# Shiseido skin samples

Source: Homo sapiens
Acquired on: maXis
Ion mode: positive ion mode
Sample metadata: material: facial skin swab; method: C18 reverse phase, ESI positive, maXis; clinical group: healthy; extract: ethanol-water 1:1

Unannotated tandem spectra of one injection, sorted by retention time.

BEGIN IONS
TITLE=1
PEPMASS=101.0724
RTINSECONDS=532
101.0708 100
END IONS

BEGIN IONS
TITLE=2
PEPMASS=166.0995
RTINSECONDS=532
166.0976 100
125.0861 18
END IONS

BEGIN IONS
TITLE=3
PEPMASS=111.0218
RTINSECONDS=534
100.5079 100
END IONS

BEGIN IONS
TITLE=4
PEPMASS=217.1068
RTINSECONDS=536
217.1080 100
80.9492 22
END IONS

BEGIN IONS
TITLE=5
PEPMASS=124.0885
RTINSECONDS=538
124.0877 100
107.0638 1
END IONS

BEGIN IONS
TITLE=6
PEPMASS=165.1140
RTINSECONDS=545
165.1100 100
149.0699 29
148.0852 8
125.0845 53
124.9563 14
124.0994 80
123.0772 67
108.0475 29
END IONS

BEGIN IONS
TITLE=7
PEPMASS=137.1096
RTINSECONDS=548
111.0924 100
END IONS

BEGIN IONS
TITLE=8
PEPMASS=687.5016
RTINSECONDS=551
684.4760 16
682.2839 20
677.4772 15
604.7227 15
598.7651 18
595.7563 14
594.7068 20
562.3865 14
485.3436 18
420.8185 13
385.2505 16
369.2438 15
366.2990 14
329.1939 18
312.1886 16
311.2057 13
301.2150 17
270.3096 16
269.7281 15
243.1879 32
231.2037 17
214.1520 16
174.1570 37
173.1549 100
115.1125 57
81.0340 28
END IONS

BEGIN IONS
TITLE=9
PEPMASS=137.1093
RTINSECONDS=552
110.1624 100
END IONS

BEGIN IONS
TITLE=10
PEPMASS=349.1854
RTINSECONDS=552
349.1838 100
347.2522 7
282.8824 12
90.9753 6
END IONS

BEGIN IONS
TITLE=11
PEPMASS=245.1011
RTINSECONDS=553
245.1008 100
116.9495 12
END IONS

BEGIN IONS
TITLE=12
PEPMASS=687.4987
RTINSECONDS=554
685.4996 50
685.4308 48
684.7273 42
683.9858 36
667.6929 26
620.7230 25
619.4210 29
551.3207 34
484.7707 42
429.2777 26
426.3098 27
404.7626 35
388.2724 35
380.9813 29
371.2587 26
369.2644 65
362.8468 27
323.8662 25
312.2959 31
289.2377 30
234.1784 64
231.1950 33
175.1316 67
173.1592 33
157.1123 33
125.1345 28
117.0945 31
115.1122 100
END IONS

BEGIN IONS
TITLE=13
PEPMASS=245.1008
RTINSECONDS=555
245.0982 100
176.9791 10
END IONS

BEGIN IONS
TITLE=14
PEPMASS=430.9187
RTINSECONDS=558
429.3186 79
413.4377 29
413.3033 19
364.8535 58
361.1605 88
319.0586 96
300.9169 66
296.8371 64
294.9453 84
228.1393 27
227.9598 78
226.9526 66
158.9615 71
117.0922 100
END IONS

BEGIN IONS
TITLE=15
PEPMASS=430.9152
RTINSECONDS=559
427.9851 56
406.9315 68
386.8751 57
368.8718 99
362.9282 44
362.0851 21
327.0929 62
300.8728 56
275.1779 72
242.9849 52
226.9443 100
158.9657 80
END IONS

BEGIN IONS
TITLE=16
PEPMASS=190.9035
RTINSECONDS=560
190.9038 100
121.8643 14
END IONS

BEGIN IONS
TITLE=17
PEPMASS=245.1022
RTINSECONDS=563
243.1294 100
228.9882 57
199.9819 10
162.0876 75
107.9671 61
END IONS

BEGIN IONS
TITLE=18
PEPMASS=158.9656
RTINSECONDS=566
90.9780 100
END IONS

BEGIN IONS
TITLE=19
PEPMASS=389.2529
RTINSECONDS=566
387.2343 100
305.1075 68
252.8968 54
END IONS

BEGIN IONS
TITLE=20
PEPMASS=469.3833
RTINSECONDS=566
467.5162 57
467.3560 40
458.8141 40
440.8174 58
422.7932 100
421.8792 54
362.8337 73
346.8031 43
337.1021 42
297.2549 63
217.1421 76
END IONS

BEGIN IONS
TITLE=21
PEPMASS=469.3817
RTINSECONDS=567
469.3798 100
467.1684 15
425.8223 15
423.8089 15
422.8000 55
401.3402 8
353.9065 19
352.7984 19
340.8612 15
318.0387 21
303.9184 19
287.1733 20
265.0258 14
END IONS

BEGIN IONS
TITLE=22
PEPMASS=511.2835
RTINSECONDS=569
511.2823 56
490.8160 20
470.3971 24
469.3726 50
465.7887 16
463.0503 20
450.7265 17
449.9504 17
446.8612 25
362.8226 16
345.2025 21
344.8084 13
330.8526 41
311.3723 5
311.3431 9
311.3086 9
311.2804 14
300.8928 33
299.8822 4
216.9295 24
208.8769 18
183.9681 33
158.9590 18
142.9374 100
125.1317 9
END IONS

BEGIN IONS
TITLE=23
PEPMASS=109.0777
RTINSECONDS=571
109.0768 100
109.0485 13
END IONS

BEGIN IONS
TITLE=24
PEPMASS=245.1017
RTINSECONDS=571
245.1009 100
132.9833 7
124.0931 17
END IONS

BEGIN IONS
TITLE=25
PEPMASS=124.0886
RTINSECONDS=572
124.0870 100
79.0540 2
END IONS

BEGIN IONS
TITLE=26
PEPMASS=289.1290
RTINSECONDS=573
289.1256 100
287.1483 31
243.1242 17
241.9062 29
219.9418 17
184.8995 26
END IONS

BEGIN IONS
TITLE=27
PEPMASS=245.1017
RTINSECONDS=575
243.1104 36
206.1392 24
181.9780 42
176.0695 100
175.9549 69
158.9664 35
107.9679 68
90.9750 100
END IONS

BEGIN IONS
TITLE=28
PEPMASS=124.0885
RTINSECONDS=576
124.1319 2
124.0872 100
124.0383 5
123.9617 1
123.9355 1
123.0924 11
122.9741 1
END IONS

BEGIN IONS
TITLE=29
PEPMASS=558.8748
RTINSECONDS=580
543.1328 22
539.4182 54
494.8155 30
492.7801 30
488.1887 29
466.8543 23
450.8025 31
448.8083 46
446.8955 56
444.8787 56
422.8164 21
421.9242 21
376.8896 26
358.8249 35
356.9698 26
328.9364 45
294.9419 39
263.8973 38
242.9136 38
240.9149 100
END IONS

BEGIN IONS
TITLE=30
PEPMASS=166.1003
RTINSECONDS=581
166.1007 100
148.0732 17
125.0685 20
123.0990 28
85.0394 21
END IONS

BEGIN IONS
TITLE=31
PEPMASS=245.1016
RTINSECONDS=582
245.0996 100
165.1149 10
124.0857 20
107.9898 10
END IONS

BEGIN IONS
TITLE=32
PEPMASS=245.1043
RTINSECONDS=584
245.1025 100
226.9486 16
206.1420 23
184.8865 17
176.0533 23
165.1164 20
158.9633 14
90.9771 22
END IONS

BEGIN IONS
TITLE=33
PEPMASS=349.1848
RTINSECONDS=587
349.1825 100
347.2600 11
347.2084 5
303.0576 4
299.0297 7
216.7635 1
212.0006 7
END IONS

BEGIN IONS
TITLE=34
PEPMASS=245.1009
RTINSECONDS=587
177.0404 46
175.9592 61
158.9562 11
124.0875 72
107.9693 100
END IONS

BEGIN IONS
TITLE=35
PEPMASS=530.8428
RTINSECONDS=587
487.8156 45
487.3513 57
447.2951 49
405.8333 20
402.8217 40
401.2105 76
397.1839 57
383.8378 47
326.9474 42
294.9415 100
262.0697 31
226.9476 67
199.0934 12
159.9633 63
158.9815 47
115.1106 67
END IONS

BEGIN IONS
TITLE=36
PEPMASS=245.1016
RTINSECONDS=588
243.2852 100
197.9925 99
124.0888 81
END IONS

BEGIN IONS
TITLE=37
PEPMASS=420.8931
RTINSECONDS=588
376.8955 57
352.7977 31
348.8947 37
331.8986 29
308.9066 26
240.9106 100
226.9531 27
222.9009 47
216.9286 38
158.9641 39
END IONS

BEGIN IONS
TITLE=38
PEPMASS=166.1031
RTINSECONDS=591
149.0792 100
148.0874 52
125.0800 70
124.0884 91
END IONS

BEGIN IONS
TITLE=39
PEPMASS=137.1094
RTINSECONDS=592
137.1087 100
96.0790 3
END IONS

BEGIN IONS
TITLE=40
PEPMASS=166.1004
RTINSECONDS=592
166.1002 100
138.0734 9
126.0958 5
125.0897 14
124.0905 7
123.0899 13
107.0872 15
83.0605 9
END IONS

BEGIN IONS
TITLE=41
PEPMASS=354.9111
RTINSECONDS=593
353.3615 18
353.2593 18
353.1628 21
337.3018 5
336.9749 21
320.8657 22
308.9171 18
308.8942 22
296.1609 15
280.9101 22
275.1271 23
240.9183 100
226.9511 61
222.9108 28
218.9449 32
216.9206 17
200.9210 21
119.0716 17
98.1116 25
END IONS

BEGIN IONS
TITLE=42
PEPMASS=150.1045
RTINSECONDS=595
150.1043 100
82.9440 8
END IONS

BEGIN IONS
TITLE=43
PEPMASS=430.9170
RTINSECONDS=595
429.2987 22
429.2406 12
429.2012 13
387.2227 19
368.8715 30
368.8239 22
300.8855 38
294.8504 9
226.9517 100
226.8950 16
158.9686 33
END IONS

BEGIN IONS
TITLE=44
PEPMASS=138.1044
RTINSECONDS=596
138.1049 100
121.0998 4
98.0940 6
96.0425 1
END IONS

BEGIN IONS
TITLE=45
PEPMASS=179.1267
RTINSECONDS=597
162.1041 40
161.0857 55
148.0844 63
137.1112 44
106.0683 56
99.0949 100
END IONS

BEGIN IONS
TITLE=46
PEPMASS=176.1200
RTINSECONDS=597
176.1196 100
135.0969 34
END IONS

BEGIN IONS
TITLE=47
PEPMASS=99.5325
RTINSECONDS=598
97.0294 85
97.0099 29
92.0280 3
91.0279 6
88.0238 100
87.0033 8
79.0185 33
76.9433 5
END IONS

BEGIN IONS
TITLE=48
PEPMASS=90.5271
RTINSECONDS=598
90.5243 8
88.0241 100
79.5185 4
79.0187 24
END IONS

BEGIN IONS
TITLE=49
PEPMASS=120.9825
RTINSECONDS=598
120.9817 38
102.9714 54
84.9606 100
END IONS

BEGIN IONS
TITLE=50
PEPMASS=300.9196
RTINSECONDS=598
300.9186 100
295.9231 14
294.9461 10
290.9200 11
287.9373 10
284.9492 9
284.9131 11
282.9143 25
281.9081 14
272.9304 9
270.8914 10
268.9077 11
264.9361 13
264.9020 14
256.9407 10
254.9188 48
253.9251 11
250.9386 23
238.9244 11
238.8846 9
236.9119 41
233.9131 11
230.9029 9
226.9180 11
221.8726 11
218.8948 32
190.9008 9
156.8910 10
END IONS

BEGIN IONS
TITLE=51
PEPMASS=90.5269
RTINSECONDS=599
89.0231 3
88.0239 100
79.0186 47
78.9947 5
END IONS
